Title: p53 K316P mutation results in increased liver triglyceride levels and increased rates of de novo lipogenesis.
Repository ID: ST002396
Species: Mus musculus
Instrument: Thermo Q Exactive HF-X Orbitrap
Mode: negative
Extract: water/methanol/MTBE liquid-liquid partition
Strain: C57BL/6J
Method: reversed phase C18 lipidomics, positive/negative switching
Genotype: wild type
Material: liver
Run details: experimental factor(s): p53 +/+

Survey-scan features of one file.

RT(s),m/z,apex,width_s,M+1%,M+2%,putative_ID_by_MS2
582,1578.055,3.3e6,6,94,-,
582,303.233,2.8e6,9,-,-,
583,852.577,2.3e8,8,49,14,
583,792.557,6.7e7,8,50,16,
583,1529.129,1.2e7,5,126,53,
583,1596.100,1.1e7,6,103,55,
583,1465.076,7.0e6,6,77,-,
583,1660.152,6.8e6,8,117,-,
584,747.567,5.7e7,6,47,12,
584,687.545,5.5e7,6,48,11,
584,776.546,1.4e7,9,39,-,
584,716.525,6.2e6,8,39,-,
586,834.530,1.2e8,6,54,15,C46H77NO10P-
586,878.593,1.5e7,6,60,-,C48H84NO8P [M+HCOO]-
586,747.499,1.2e7,5,55,-,
586,814.540,1.2e7,4,-,-,PE 42:8; C47H78NO8P [M-H]-
586,818.572,5.3e6,5,-,-,
587,1584.122,2.9e7,5,97,-,
587,1520.071,1.6e7,5,96,-,
587,1592.091,1.1e7,5,76,-,
587,864.577,4.9e6,14,69,-,
589,802.562,9.8e8,9,50,14,
589,742.540,3.6e8,9,48,12,
589,1560.123,2.4e8,6,91,46,
589,1643.113,8.2e7,6,108,50,
589,911.567,6.4e6,8,48,-,PI 40:5; C49H85O13P [M-H]-
589,671.467,1.8e6,9,-,-,
591,885.551,9.3e8,8,54,17,
591,1586.136,3.9e7,9,103,54,
591,1772.108,6.1e6,5,98,-,
591,279.233,5.5e6,8,-,-,
592,1669.128,7.7e6,8,93,58,
592,1626.068,4.4e6,5,69,-,
592,1947.346,1.7e6,11,-,-,
593,1496.070,9.7e7,5,86,43,
593,1652.084,3.3e6,6,66,-,
595,738.509,5.2e8,8,47,12,PE 36:4; C41H74NO8P [M-H]-
595,1522.086,7.7e7,8,88,45,
595,1504.039,4.7e7,6,97,58,
595,1478.023,2.5e7,5,92,53,C82H147N2O16P2-
595,1548.100,1.8e7,10,92,44,
595,303.233,5.9e6,6,-,-,
595,806.497,3.6e6,6,-,-,
596,764.525,5.7e8,6,48,14,
596,747.520,8.3e7,8,46,12,
596,1530.055,2.9e7,5,80,45,
596,1513.052,2.8e6,5,-,-,
596,836.582,2.2e6,10,-,-,
597,1572.101,9.0e6,6,94,79,
597,797.535,7.9e6,4,28,-,
597,1546.085,7.2e6,8,-,-,
597,698.558,2.7e6,5,-,-,
597,833.516,2.5e6,6,-,-,
598,861.551,1.4e8,6,51,15,
598,852.577,6.3e7,8,47,-,
598,790.540,2.1e7,8,49,-,
598,792.556,1.8e7,8,56,-,
598,1619.111,4.8e6,6,101,51,
598,851.565,1.9e6,24,-,-,
600,1568.093,4.5e6,6,126,60,
600,837.548,4.1e6,13,38,-,
600,1637.157,3.7e6,5,126,102,
600,1577.062,2.8e6,6,-,-,
600,896.566,2.5e6,8,-,-,
601,828.577,3.0e8,8,48,15,
601,810.531,1.9e8,11,49,14,
601,768.556,1.0e8,8,46,11,C43H80NO8P [M-H]-
601,746.514,5.0e7,6,-,-,
601,1612.153,1.6e7,6,107,47,
601,1594.106,1.1e7,6,91,55,
601,1532.097,3.4e6,5,-,-,
601,737.585,1.7e6,6,-,-,
602,1498.086,4.0e7,5,104,48,
602,776.523,2.2e7,6,51,14,
602,723.498,2.2e7,11,48,15,PA 38:4; C41H73O8P [M-H]-
602,1472.070,8.6e6,8,101,49,
602,1481.041,6.3e6,8,-,-,
602,797.606,6.0e6,6,61,-,
602,749.582,5.3e6,8,62,-,
602,689.562,4.6e6,6,41,-,
602,1454.023,2.9e6,6,79,-,
602,1558.113,2.2e6,10,-,-,
603,714.509,4.8e8,6,43,11,
603,1456.039,2.5e7,6,86,40,
603,1430.024,2.2e7,5,87,33,C78H147N2O16P2-
603,1525.105,1.9e7,6,43,-,
603,772.530,1.3e7,6,-,-,
603,575.540,9.8e6,6,39,-,
603,1510.087,7.2e6,5,99,79,
603,529.534,7.1e6,6,31,-,
603,782.498,4.2e6,9,68,-,
603,279.233,3.8e6,8,-,-,
603,1551.120,3.2e6,15,-,-,
603,1489.048,3.0e6,5,76,-,
603,1527.041,2.5e6,6,-,-,
603,866.593,2.3e6,9,57,-,
605,740.525,3.3e8,6,45,-,
605,773.535,6.6e7,10,43,11,PG 36:2; C42H79O10P [M-H]-
605,840.577,4.6e7,6,50,12,
605,780.556,1.6e7,6,41,-,
605,1482.052,1.2e7,6,72,39,
605,1536.104,4.7e6,6,115,40,
605,730.541,3.6e6,8,-,-,
605,1486.086,3.4e6,4,-,-,
605,1552.052,2.3e6,9,138,71,
606,1506.054,5.0e6,9,-,-,
606,808.513,3.9e6,8,48,-,
607,911.567,9.7e6,5,51,-,PI 40:5; C49H85O13P [M-H]-
607,265.148,2.4e6,15,-,-,
607,1089.750,2.0e6,24,-,-,
608,887.567,2.2e8,5,52,16,PI 38:3; C47H85O13P [M-H]-
608,786.531,6.5e6,18,52,-,
608,832.513,4.7e6,6,-,-,
608,761.583,2.5e6,5,-,-,
608,671.467,1.7e6,20,-,-,
608,1531.065,1.6e6,6,-,-,
610,838.598,1.6e7,6,55,-,
610,812.583,1.3e7,6,61,17,
610,904.609,1.3e7,6,64,16,
610,778.577,5.5e6,6,-,-,
610,1721.161,4.9e6,5,112,70,
610,752.562,4.9e6,5,41,-,
610,844.590,3.3e6,6,72,-,
611,899.567,1.4e7,9,53,16,PI 39:4; C48H85O13P [M-H]-
611,1598.118,1.2e7,6,86,68,
611,1662.171,6.2e6,6,100,64,
611,1644.125,5.6e6,8,104,71,
611,1636.153,3.0e6,8,91,-,
611,1739.208,2.5e6,5,-,-,
611,1647.158,2.1e6,6,-,-,
612,878.594,6.6e8,6,55,17,
612,818.573,2.0e8,6,52,14,
612,1712.188,6.8e7,5,113,62,
612,1574.118,1.1e7,8,103,51,
612,1650.174,9.4e6,6,99,70,
612,946.580,5.4e6,9,63,22,
612,868.564,3.4e6,5,34,38,
612,1624.134,3.0e6,6,116,50,
612,1660.154,1.7e6,6,91,-,
612,895.585,1.6e6,6,-,-,
612,1780.175,1.6e6,8,162,101,
612,1572.104,1.6e6,5,79,-,
613,816.579,4.4e7,8,53,-,
613,756.557,1.5e7,8,45,13,C42H79NO8P-
613,1688.186,6.0e6,6,84,47,
613,1543.147,2.2e6,5,-,-,
615,766.540,4.4e7,8,47,-,
615,1556.109,1.8e7,6,98,48,
615,1586.120,7.2e6,6,99,52,
615,1582.123,4.9e6,6,122,60,
615,778.540,4.1e6,6,54,-,
615,761.535,2.8e6,6,-,-,
616,722.514,1.7e8,6,46,11,
616,752.525,7.3e7,6,47,12,PE 37:4; C42H76NO8P [M-H]-
616,709.553,1.4e7,6,41,13,
616,1476.046,3.0e6,5,-,-,
616,303.233,2.3e6,6,-,-,
616,799.551,2.1e6,5,48,-,
616,1452.860,2.1e6,8,75,-,
616,1490.059,1.7e6,5,106,-,
617,748.530,6.7e7,6,49,12,
617,790.502,3.4e6,5,-,-,
617,1473.055,2.5e6,5,-,-,
617,820.514,1.8e6,5,53,-,
617,1533.104,1.8e6,6,54,-,
618,788.583,6.4e6,6,40,-,
618,1426.844,3.2e6,6,-,-,
618,814.598,2.7e6,5,-,-,
618,728.562,2.2e6,5,-,-,
620,913.583,1.6e7,5,56,21,PI 40:4; C49H87O13P [M-H]-
620,836.544,5.1e6,10,-,-,
620,813.547,2.7e6,10,28,-,
620,1478.875,2.1e6,6,72,-,
621,816.555,2.3e7,5,56,-,
621,776.557,2.3e6,8,-,-,
621,824.546,2.2e6,10,-,-,
622,858.529,8.2e6,5,41,-,
622,842.593,6.6e6,5,43,-,
622,760.531,2.5e6,8,-,-,
623,790.541,6.3e8,8,50,14,
623,778.562,1.2e8,8,46,12,
623,718.541,4.8e7,8,40,10,
623,1550.118,3.8e7,8,91,48,
623,1524.103,2.7e7,5,87,50,
623,1582.086,2.6e7,5,112,62,
623,881.612,1.7e7,8,29,-,
623,1626.148,7.0e6,8,90,-,
623,821.592,3.7e6,8,-,-,
623,327.233,1.9e6,8,-,-,
625,1600.134,8.9e7,6,100,56,
625,1588.155,3.4e7,6,103,59,
625,1690.201,6.3e6,6,106,54,
625,728.525,6.1e6,9,34,18,
625,218.710,3.2e6,6,-,-,
625,1512.124,3.1e6,6,-,-,
626,854.593,9.0e8,8,53,16,
626,794.572,2.6e8,8,49,14,
626,1664.187,1.2e8,5,105,57,
626,1614.170,1.1e8,6,99,-,
626,1538.138,1.5e7,6,95,53,
626,922.581,3.5e6,10,53,-,
626,303.233,2.9e6,6,-,-,
626,480.310,1.6e6,9,-,-,
627,804.578,3.8e8,9,47,13,
627,744.556,1.2e8,9,51,12,
627,1564.154,2.7e7,6,93,54,
627,698.514,3.5e6,6,-,-,
627,844.564,2.2e6,8,-,-,
629,872.565,1.9e6,9,-,-,
629,1682.161,1.7e6,5,-,-,
630,715.577,2.2e7,6,41,-,
630,582.511,6.3e6,5,-,-,
631,775.598,2.5e7,6,48,11,
631,1640.186,2.4e7,8,100,89,
631,913.583,1.5e7,6,47,-,
631,1591.172,1.4e7,10,59,-,
631,1577.136,7.8e6,18,-,-,
631,858.610,6.5e6,12,-,-,
631,748.530,6.0e6,6,-,-,
633,892.607,6.0e6,5,46,-,
633,810.568,5.4e6,5,50,-,
633,1562.198,4.9e6,5,-,-,
634,830.593,1.2e9,6,50,15,PC 36:2; C44H84NO8P [M+HCOO]-
634,770.572,4.0e8,5,49,13,
634,1616.185,2.4e8,5,98,52,
634,898.581,5.3e6,5,49,-,
634,279.233,3.4e6,5,-,-,
634,820.563,3.2e6,5,-,-,
634,1684.172,3.0e6,5,-,-,
634,508.341,1.7e6,5,-,-,
635,218.716,3.4e6,24,-,-,
636,1552.134,2.1e8,5,101,50,
636,792.556,4.4e7,9,51,-,
636,1526.117,5.4e6,9,-,-,
636,1503.124,3.1e6,6,-,-,
638,1560.101,1.2e7,6,110,50,
638,1576.132,7.2e6,20,-,-,
638,766.131,4.4e6,8,70,-,
639,766.541,2.1e9,8,49,13,
639,1534.087,3.6e8,6,96,50,
639,716.525,2.5e7,8,45,13,PE 34:1; C39H76NO8P [M-H]-
639,766.929,1.2e7,9,54,-,
639,303.233,1.2e7,6,-,-,
639,766.171,1.1e7,6,47,-,
639,1484.070,8.5e6,5,81,-,
639,1557.064,6.7e6,6,75,-,
639,480.310,4.7e6,8,31,-,
639,283.264,4.3e6,9,-,-,
639,302.207,3.7e6,9,-,-,
639,736.530,2.7e6,15,-,-,
640,834.528,1.3e7,9,48,-,
641,880.609,2.5e7,6,56,-,
641,581.527,1.4e7,6,45,-,
641,1602.148,7.3e6,5,99,-,
641,820.588,7.2e6,5,54,-,
641,1605.165,1.9e6,10,-,-,
643,1578.148,3.4e7,5,97,56,
643,1642.203,5.4e6,4,95,54,
643,839.565,3.0e6,27,-,-,
643,801.565,2.4e6,6,-,-,
643,535.521,2.2e6,5,-,-,
643,1544.098,1.7e6,8,-,-,
643,1693.220,1.7e6,5,-,-,
644,856.609,2.2e8,5,53,15,C46H86NO8P [M+HCOO]-
644,796.587,6.7e7,5,53,12,C45H84NO8P [M-H]-
644,774.546,5.4e7,6,56,-,
644,804.554,1.2e7,5,44,13,
644,1668.217,7.9e6,5,96,-,
644,1588.163,2.4e6,6,-,-,
645,1555.152,3.4e7,6,49,20,
645,1510.086,2.4e7,8,93,50,
645,1528.133,1.1e7,8,89,37,
645,1518.087,5.5e6,6,98,68,
645,742.187,3.3e6,8,-,-,
645,838.599,2.0e6,6,-,-,
645,1563.152,2.0e6,6,-,-,
645,1548.105,1.7e6,15,79,-,
646,742.541,7.5e8,6,45,11,
646,1486.087,5.0e7,5,94,44,
646,750.545,4.5e7,6,50,-,
646,868.609,2.7e7,5,53,15,C47H86NO8P [M+HCOO]-
646,810.529,1.4e7,12,55,-,C44H77NO10P-
646,808.588,8.4e6,6,43,-,
646,1566.150,5.6e6,5,102,52,
646,1494.092,5.6e6,5,88,57,
646,1508.068,4.9e6,6,77,-,
646,279.233,4.1e6,6,-,-,
646,742.904,3.9e6,8,-,-,
646,758.571,3.2e6,8,53,-,C42H82NO8P [M-H]-
646,1516.135,2.6e6,5,74,-,
646,1591.155,1.7e6,13,-,-,
648,818.596,8.5e6,8,55,-,
648,838.561,4.8e6,30,-,-,
648,762.567,2.1e6,5,-,-,
648,915.599,2.1e6,5,-,-,
648,1532.068,2.0e6,10,119,-,
648,777.613,1.9e6,6,-,-,
649,826.561,1.8e6,30,-,-,
649,1524.105,1.7e6,9,98,-,
650,788.547,5.3e6,21,-,-,
650,885.551,2.2e6,27,-,-,
652,1480.891,1.9e7,6,91,40,
652,790.599,1.8e7,6,50,-,
652,764.583,1.2e7,6,48,-,
652,840.614,7.4e6,5,44,-,C46H86NO7P [M+HCOO]-
652,730.576,6.2e6,5,48,-,
652,778.573,5.6e6,21,-,-,
652,704.561,4.2e6,6,53,-,
652,789.614,3.8e6,6,-,-,
652,729.593,3.1e6,6,-,-,
652,804.578,2.8e6,16,55,-,
652,762.508,1.6e6,35,-,-,
653,792.556,4.8e7,6,52,-,
653,906.625,2.2e7,7,58,-,C50H88NO8P [M+HCOO]-
654,844.609,4.7e7,7,55,22,PC 37:2; C45H86NO8P [M+HCOO]-
654,882.624,2.3e7,7,51,15,
654,784.588,1.6e7,7,49,15,
654,822.603,6.9e6,7,47,-,C47H86NO8P [M-H]-
654,1568.166,4.8e6,5,77,-,
654,789.551,2.6e6,18,-,-,
654,1630.183,2.5e6,7,81,50,
654,1606.179,2.4e6,7,109,42,
654,1562.118,2.4e6,5,-,-,
654,1592.165,1.6e6,7,62,-,
656,768.556,1.6e8,7,48,-,C43H80NO8P [M-H]-
656,1454.876,6.3e7,6,78,38,
656,836.543,5.9e6,7,44,-,
656,1538.116,4.6e6,7,84,35,
656,1261.817,3.0e6,6,72,22,
656,1277.810,3.0e6,5,71,35,
656,1560.105,1.7e6,9,-,-,
657,780.556,8.3e7,6,49,13,
657,776.561,2.8e7,6,49,-,
657,1520.107,4.5e6,6,90,40,
657,1550.116,3.2e6,5,83,-,
658,750.546,1.9e8,7,49,13,
658,818.533,6.3e6,7,50,12,C44H78NNaO9P-
658,1502.098,5.3e6,5,93,50,
658,1532.108,4.3e6,5,86,-,
658,730.541,2.8e6,8,38,-,
658,848.545,2.6e6,8,54,-,
658,1518.091,1.6e6,7,103,-,
659,1235.801,5.8e6,5,60,28,
659,816.614,5.7e6,7,48,-,
659,1251.796,5.4e6,7,70,30,
661,700.530,1.4e7,7,42,-,C39H76NO7P [M-H]-
661,756.593,1.7e6,7,61,-,
661,900.636,1.6e6,5,-,-,
663,818.572,3.1e7,7,54,21,C47H82NO8P [M-H]-
663,908.640,5.0e6,8,54,-,
663,870.625,3.6e6,5,55,-,
663,779.580,2.6e6,7,-,-,
663,886.557,1.7e6,26,54,-,
665,794.572,8.8e7,6,50,14,
665,756.556,1.7e7,6,48,14,
665,753.564,8.4e6,7,24,-,
665,702.544,2.6e6,9,42,-,
665,1632.196,2.4e6,5,116,49,
665,862.559,2.4e6,6,-,-,
665,1606.177,1.9e6,5,-,-,
665,1590.167,1.6e6,5,63,-,
666,832.609,1.9e8,6,51,14,
666,806.594,8.5e7,5,48,13,
666,772.588,6.7e7,6,49,13,
666,882.625,6.3e7,6,51,17,
666,746.572,3.2e7,6,44,12,
666,822.605,1.7e7,6,54,15,
666,1594.201,9.0e6,5,87,46,
666,1582.180,6.4e6,5,89,49,
666,1670.232,5.3e6,5,112,58,
666,1556.164,3.7e6,6,115,52,
666,1644.215,3.0e6,4,-,-,
666,900.595,2.8e6,9,59,-,
666,1646.228,2.6e6,8,82,-,
666,764.562,2.4e6,9,60,-,
666,1568.185,2.1e6,6,117,-,
666,1514.154,1.7e6,8,79,37,
666,1544.166,1.6e6,5,77,-,
667,726.546,1.2e7,8,48,-,
667,1620.216,8.8e6,6,115,61,
669,1185.737,4.4e6,13,77,28,
670,1643.272,3.1e6,9,111,71,
670,885.639,2.9e6,10,-,-,
671,855.662,7.6e7,7,52,17,SM 42:3;O2; C47H91N2O6P [M+HCOO]-
671,795.640,4.4e7,8,53,14,
671,923.649,3.1e6,7,60,-,
671,812.583,2.3e6,7,60,-,
671,890.630,1.7e6,5,46,-,
672,803.630,6.1e7,5,48,14,SM 38:1;O2; C43H87N2O6P [M+HCOO]-
672,743.609,4.5e7,5,43,12,
672,728.562,1.3e7,7,50,14,
672,1468.891,1.2e7,7,72,39,
672,776.562,7.1e6,5,48,-,C45H80NO7P [M-H]-
672,1617.254,3.7e6,9,122,65,
672,1669.287,3.5e6,5,87,49,
672,1614.293,3.1e6,5,92,57,
672,871.617,2.1e6,7,35,-,
672,610.543,1.7e6,7,-,-,
672,1640.310,1.7e6,7,77,44,
674,858.625,9.7e7,7,54,16,
